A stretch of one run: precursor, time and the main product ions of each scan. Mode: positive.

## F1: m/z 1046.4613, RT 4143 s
86.0969 ... 46; 146.9818 ... 86; 184.0735 ... 22; 367.3199 ... 7; 500.3128 ... 8; 627.5334 ... 13; 649.5165 ... 100; 650.5193 ... 43; 651.5206 ... 9; 773.5075 ... 12

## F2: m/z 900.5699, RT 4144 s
86.0970 ... 34; 146.9818 ... 67; 367.3210 ... 6; 627.5346 ... 12; 649.5165 ... 100; 650.5197 ... 21; 773.5097 ... 11; 832.5831 ... 3

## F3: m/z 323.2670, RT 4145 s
262.2142 ... 100; 263.2175 ... 8; 264.2293 ... 3; 294.8360 ... 10; 308.2441 ... 5; 323.2666 ... 13

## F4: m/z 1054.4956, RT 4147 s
86.0970 ... 34; 95.0863 ... 4; 146.9817 ... 78; 184.0734 ... 5; 367.3200 ... 6; 627.5339 ... 14; 649.5159 ... 100; 650.5187 ... 19; 773.5051 ... 10

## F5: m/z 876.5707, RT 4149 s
86.0969 ... 39; 146.9817 ... 100; 184.0738 ... 4; 603.5344 ... 24; 624.5030 ... 5; 625.5158 ... 63; 626.5195 ... 12; 649.5156 ... 6; 749.5087 ... 13; 808.5789 ... 5

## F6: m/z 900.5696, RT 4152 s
86.0970 ... 41; 95.0863 ... 5; 146.9818 ... 89; 367.3211 ... 7; 625.5146 ... 4; 627.5336 ... 13; 649.5166 ... 100; 650.5193 ... 26; 773.5068 ... 12; 774.5068 ... 4

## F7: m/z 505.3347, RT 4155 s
86.0970 ... 11; 90.9771 ... 1; 125.0000 ... 2; 163.0152 ... 2; 181.0258 ... 1; 184.0735 ... 1; 445.2727 ... 2; 446.2747 ... 1; 447.2854 ... 1; 505.3354 ... 100

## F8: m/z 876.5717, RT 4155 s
86.0969 ... 33; 97.1016 ... 3; 146.9817 ... 100; 603.5342 ... 25; 604.5382 ... 5; 625.5159 ... 67; 626.5200 ... 12; 749.5086 ... 12; 750.5112 ... 3; 808.5829 ... 6

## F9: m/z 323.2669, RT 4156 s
262.2141 ... 100; 263.2177 ... 8; 264.2297 ... 3; 294.8362 ... 11; 308.2434 ... 5; 323.2659 ... 14

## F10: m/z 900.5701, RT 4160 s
86.0969 ... 38; 90.9772 ... 5; 95.0860 ... 5; 146.9817 ... 82; 367.3200 ... 6; 627.5347 ... 15; 649.5162 ... 100; 650.5187 ... 20; 773.5082 ... 12; 832.5792 ... 4

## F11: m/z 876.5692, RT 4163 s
86.0969 ... 33; 146.9818 ... 100; 603.5345 ... 29; 604.5378 ... 6; 625.5158 ... 70; 626.5192 ... 12; 749.5086 ... 13; 808.5865 ... 5

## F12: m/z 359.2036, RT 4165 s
90.9772 ... 4; 197.1146 ... 1; 276.8708 ... 1; 296.2950 ... 1; 297.2980 ... 12; 298.2386 ... 3; 298.3015 ... 2; 301.1253 ... 1; 313.1982 ... 7; 359.2038 ... 100

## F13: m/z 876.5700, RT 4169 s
86.0969 ... 32; 146.9817 ... 100; 603.5341 ... 26; 604.5390 ... 5; 624.5048 ... 3; 625.5159 ... 74; 626.5205 ... 12; 749.5089 ... 15; 808.5828 ... 5

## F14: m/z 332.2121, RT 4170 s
98.9845 ... 5; 260.8746 ... 10; 268.2631 ... 4; 269.2666 ... 10; 270.2697 ... 36; 271.2727 ... 3; 286.8539 ... 4; 303.8674 ... 3; 304.8645 ... 9; 332.2122 ... 100

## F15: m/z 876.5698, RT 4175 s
71.0736 ... 3; 86.0969 ... 33; 146.9817 ... 100; 603.5347 ... 24; 604.5387 ... 6; 625.5161 ... 79; 626.5192 ... 14; 749.5083 ... 14; 808.5850 ... 6

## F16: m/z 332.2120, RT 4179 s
98.9845 ... 5; 259.8778 ... 2; 260.8747 ... 7; 268.2633 ... 4; 269.2666 ... 9; 270.2697 ... 32; 271.2726 ... 3; 303.8669 ... 3; 304.8646 ... 8; 332.2121 ... 100

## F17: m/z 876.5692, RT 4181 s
86.0969 ... 35; 146.9817 ... 100; 313.2735 ... 6; 603.5343 ... 27; 604.5375 ... 4; 625.5159 ... 99; 626.5201 ... 18; 749.5085 ... 17; 750.5118 ... 4; 808.5804 ... 7

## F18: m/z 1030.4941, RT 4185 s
86.0969 ... 34; 146.9818 ... 100; 313.2739 ... 9; 493.2692 ... 4; 603.5345 ... 29; 604.5349 ... 5; 625.5159 ... 94; 626.5193 ... 15; 749.5093 ... 12; 808.5825 ... 6

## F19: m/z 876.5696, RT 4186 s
86.0969 ... 33; 146.9817 ... 91; 313.2733 ... 8; 603.5345 ... 23; 604.5389 ... 4; 625.5160 ... 100; 626.5194 ... 17; 749.5084 ... 15; 750.5103 ... 3; 808.5829 ... 6

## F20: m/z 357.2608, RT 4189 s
90.9772 ... 9; 220.9348 ... 6; 257.0996 ... 5; 296.2239 ... 7; 296.2946 ... 74; 297.2980 ... 6; 357.2609 ... 100

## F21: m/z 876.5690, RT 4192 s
86.0969 ... 34; 146.9817 ... 90; 313.2737 ... 8; 493.2675 ... 3; 603.5345 ... 24; 604.5371 ... 4; 625.5159 ... 100; 626.5197 ... 17; 749.5089 ... 16; 808.5825 ... 7

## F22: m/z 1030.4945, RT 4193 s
86.0969 ... 36; 146.9817 ... 100; 313.2733 ... 8; 493.2682 ... 4; 603.5333 ... 24; 604.5377 ... 4; 625.5157 ... 90; 626.5192 ... 16; 749.5101 ... 11; 808.5857 ... 5

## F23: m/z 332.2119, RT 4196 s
98.9845 ... 4; 260.8746 ... 6; 268.2634 ... 3; 269.2668 ... 8; 270.2697 ... 32; 271.2727 ... 3; 286.8541 ... 2; 303.8677 ... 3; 304.8646 ... 7; 332.2121 ... 100

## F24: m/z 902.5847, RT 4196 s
86.0969 ... 35; 90.9771 ... 5; 146.9816 ... 100; 629.5494 ... 21; 630.5544 ... 6; 650.5167 ... 7; 651.5309 ... 81; 652.5360 ... 15; 775.5229 ... 12; 834.6037 ... 6

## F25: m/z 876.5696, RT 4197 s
86.0969 ... 36; 146.9817 ... 87; 313.2734 ... 8; 493.2688 ... 3; 603.5340 ... 25; 625.5159 ... 100; 626.5195 ... 16; 749.5082 ... 18; 750.5096 ... 3; 808.5829 ... 6

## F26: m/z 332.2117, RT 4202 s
98.9845 ... 5; 260.8745 ... 5; 268.2632 ... 4; 269.2666 ... 10; 270.2696 ... 33; 271.2724 ... 3; 303.8669 ... 2; 304.8644 ... 6; 332.2120 ... 100

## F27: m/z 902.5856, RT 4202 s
86.0970 ... 35; 146.9817 ... 100; 629.5497 ... 24; 630.5530 ... 6; 650.5147 ... 4; 651.5317 ... 94; 652.5347 ... 20; 775.5245 ... 15; 776.5280 ... 3; 834.6008 ... 6

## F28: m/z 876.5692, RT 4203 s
86.0969 ... 36; 146.9816 ... 94; 313.2739 ... 7; 493.2682 ... 3; 603.5344 ... 24; 604.5388 ... 4; 625.5156 ... 100; 626.5197 ... 18; 749.5076 ... 18; 808.5847 ... 7

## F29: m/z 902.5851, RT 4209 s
86.0969 ... 34; 146.9817 ... 97; 339.2889 ... 6; 629.5494 ... 21; 630.5548 ... 5; 651.5316 ... 100; 652.5350 ... 22; 775.5239 ... 14; 776.5289 ... 3; 834.5987 ... 5

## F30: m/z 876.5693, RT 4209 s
86.0970 ... 37; 146.9818 ... 98; 313.2731 ... 6; 603.5351 ... 23; 604.5410 ... 4; 625.5159 ... 100; 626.5194 ... 17; 749.5089 ... 16; 750.5106 ... 4; 808.5839 ... 7

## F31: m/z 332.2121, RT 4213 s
98.9846 ... 5; 260.8746 ... 4; 268.2633 ... 4; 269.2667 ... 9; 270.2697 ... 32; 271.2726 ... 3; 304.8648 ... 4; 332.2122 ... 100

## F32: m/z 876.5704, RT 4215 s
86.0969 ... 40; 90.9771 ... 5; 146.9817 ... 96; 313.2736 ... 9; 603.5344 ... 25; 604.5348 ... 4; 625.5159 ... 100; 626.5194 ... 19; 749.5088 ... 18; 808.5846 ... 8

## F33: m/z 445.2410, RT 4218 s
73.0473 ... 8; 86.0969 ... 14; 90.9771 ... 35; 91.0579 ... 37; 167.0554 ... 20; 220.9340 ... 7; 345.1882 ... 100; 346.1908 ... 8; 359.0283 ... 44; 360.0267 ... 8

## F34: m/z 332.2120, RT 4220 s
98.9845 ... 4; 260.8746 ... 3; 268.2637 ... 4; 269.2667 ... 10; 270.2697 ... 34; 271.2729 ... 3; 304.8651 ... 4; 332.2122 ... 100

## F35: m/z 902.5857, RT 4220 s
86.0969 ... 32; 146.9817 ... 86; 339.2890 ... 5; 629.5499 ... 19; 630.5520 ... 5; 651.5319 ... 100; 652.5351 ... 23; 775.5234 ... 15; 776.5281 ... 4; 834.5963 ... 5

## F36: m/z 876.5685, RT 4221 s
86.0970 ... 33; 90.9772 ... 5; 146.9818 ... 98; 226.9519 ... 4; 313.2745 ... 6; 603.5342 ... 23; 625.5161 ... 100; 626.5199 ... 17; 749.5096 ... 15; 808.5856 ... 6

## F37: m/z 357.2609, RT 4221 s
90.9771 ... 12; 220.9346 ... 10; 257.0992 ... 4; 296.2239 ... 7; 296.2946 ... 72; 297.2981 ... 5; 357.2610 ... 100

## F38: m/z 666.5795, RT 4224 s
59.0500 ... 3; 90.9771 ... 5; 130.0030 ... 5; 148.0134 ... 22; 540.4754 ... 4; 541.4781 ... 10; 558.4854 ... 5; 559.4884 ... 12; 560.4956 ... 2; 666.5806 ... 100

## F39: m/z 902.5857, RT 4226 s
86.0970 ... 32; 146.9817 ... 89; 339.2896 ... 5; 629.5503 ... 22; 630.5555 ... 5; 651.5320 ... 100; 652.5352 ... 22; 775.5240 ... 14; 776.5275 ... 4; 834.5952 ... 5

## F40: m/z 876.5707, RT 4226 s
86.0970 ... 39; 90.9772 ... 5; 146.9818 ... 99; 313.2720 ... 7; 603.5347 ... 23; 625.5161 ... 100; 626.5189 ... 17; 749.5104 ... 16; 808.5831 ... 7; 876.5584 ... 5

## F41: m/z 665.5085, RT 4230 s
59.0499 ... 7; 80.9483 ... 4; 90.9771 ... 10; 130.0029 ... 24; 148.0133 ... 100; 158.9640 ... 3; 540.4752 ... 63; 541.4768 ... 8; 558.4853 ... 82; 559.4892 ... 12

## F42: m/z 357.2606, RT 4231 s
90.9771 ... 14; 220.9342 ... 9; 257.0994 ... 5; 296.2243 ... 6; 296.2946 ... 73; 297.2981 ... 6; 357.2609 ... 100

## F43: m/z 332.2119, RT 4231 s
98.9846 ... 4; 260.8747 ... 2; 268.2632 ... 3; 269.2664 ... 9; 270.2697 ... 33; 271.2725 ... 3; 304.8648 ... 2; 332.2122 ... 100

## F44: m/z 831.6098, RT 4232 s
59.0499 ... 6; 86.0969 ... 27; 146.9817 ... 23; 184.0732 ... 7; 301.1409 ... 100; 302.1440 ... 6; 530.3607 ... 8; 553.4587 ... 32; 554.4609 ... 5; 649.5167 ... 14

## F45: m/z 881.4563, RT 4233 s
86.0969 ... 11; 90.9772 ... 6; 146.9815 ... 10; 272.9818 ... 10; 274.9799 ... 7; 348.9906 ... 11; 350.9867 ... 46; 553.4590 ... 100; 554.4627 ... 42; 555.4648 ... 7

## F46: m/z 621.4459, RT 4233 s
66.9493 ... 4; 90.0919 ... 7; 90.9771 ... 18; 553.4593 ... 100; 554.4624 ... 17; 575.4402 ... 5

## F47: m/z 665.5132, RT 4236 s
59.0500 ... 8; 90.9772 ... 9; 130.0029 ... 19; 148.0133 ... 100; 540.4750 ... 61; 541.4797 ... 9; 553.4602 ... 11; 558.4855 ... 80; 559.4896 ... 12; 665.5072 ... 45

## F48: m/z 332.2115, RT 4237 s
98.9846 ... 4; 260.8742 ... 2; 268.2632 ... 4; 269.2666 ... 9; 270.2696 ... 32; 271.2726 ... 3; 304.8650 ... 2; 332.2120 ... 100

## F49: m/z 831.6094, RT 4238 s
86.0970 ... 24; 91.0579 ... 20; 146.9818 ... 24; 239.0949 ... 22; 299.0615 ... 28; 301.1408 ... 100; 355.0693 ... 29; 359.0282 ... 15; 553.4592 ... 34; 649.5163 ... 17

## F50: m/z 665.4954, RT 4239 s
59.0499 ... 7; 90.9770 ... 11; 130.0029 ... 20; 148.0133 ... 100; 158.9642 ... 3; 540.4755 ... 63; 541.4794 ... 8; 553.4576 ... 4; 558.4854 ... 86; 559.4911 ... 9

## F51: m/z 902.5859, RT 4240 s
86.0969 ... 40; 90.9772 ... 6; 146.9817 ... 100; 288.9227 ... 4; 629.5505 ... 24; 630.5536 ... 6; 651.5314 ... 98; 652.5347 ... 24; 775.5249 ... 12; 776.5234 ... 5

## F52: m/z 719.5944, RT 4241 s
59.0500 ... 5; 90.9772 ... 4; 184.0734 ... 10; 465.3703 ... 100; 466.3735 ... 11

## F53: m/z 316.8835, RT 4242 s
66.9341 ... 4; 90.9771 ... 80; 218.1902 ... 8; 238.2168 ... 7; 255.2149 ... 13; 255.2511 ... 8; 256.2270 ... 100; 258.8772 ... 14; 288.8418 ... 6; 302.8664 ... 12

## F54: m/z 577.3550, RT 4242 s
59.0497 ... 1; 80.9479 ... 5; 82.9452 ... 2; 90.9771 ... 22; 158.9640 ... 10; 226.9514 ... 1; 429.2806 ... 1; 487.3182 ... 3; 517.3326 ... 1; 577.3528 ... 100

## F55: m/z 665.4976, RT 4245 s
59.0499 ... 5; 90.9772 ... 10; 130.0030 ... 21; 148.0133 ... 100; 540.4748 ... 55; 541.4780 ... 10; 558.4855 ... 78; 559.4900 ... 10

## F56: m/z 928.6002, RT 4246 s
86.0969 ... 37; 90.9770 ... 6; 146.9817 ... 92; 226.9505 ... 7; 577.7930 ... 5; 578.2929 ... 5; 655.5649 ... 20; 677.5471 ... 100; 678.5510 ... 20; 801.5391 ... 13

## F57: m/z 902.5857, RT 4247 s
86.0969 ... 35; 146.9817 ... 97; 226.9519 ... 4; 629.5490 ... 24; 630.5538 ... 4; 651.5314 ... 100; 652.5352 ... 22; 775.5253 ... 15; 776.5205 ... 5; 834.6024 ... 4

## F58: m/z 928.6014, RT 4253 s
86.0969 ... 33; 90.9771 ... 4; 146.9817 ... 91; 226.9510 ... 5; 655.5652 ... 19; 656.5662 ... 5; 677.5471 ... 100; 678.5505 ... 20; 801.5385 ... 14; 860.6180 ... 5

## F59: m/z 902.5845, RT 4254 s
86.0969 ... 37; 90.9769 ... 5; 146.9817 ... 95; 226.9522 ... 5; 629.5497 ... 20; 651.5314 ... 100; 652.5356 ... 21; 775.5258 ... 15; 834.5921 ... 4; 902.5934 ... 5

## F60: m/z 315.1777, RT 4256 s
90.9771 ... 24; 240.2318 ... 3; 254.2097 ... 22; 254.2461 ... 13; 255.1575 ... 1; 255.2148 ... 2; 256.8782 ... 2; 268.2627 ... 1; 269.2665 ... 9; 315.1763 ... 100

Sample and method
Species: Bathymodiolus brooksi
MS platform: Q Exactive
Preparation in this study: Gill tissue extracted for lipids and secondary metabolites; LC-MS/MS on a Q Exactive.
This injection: material: gill tissue
Title: Bathymodiolus comp
Tags: metabolomics
Accession: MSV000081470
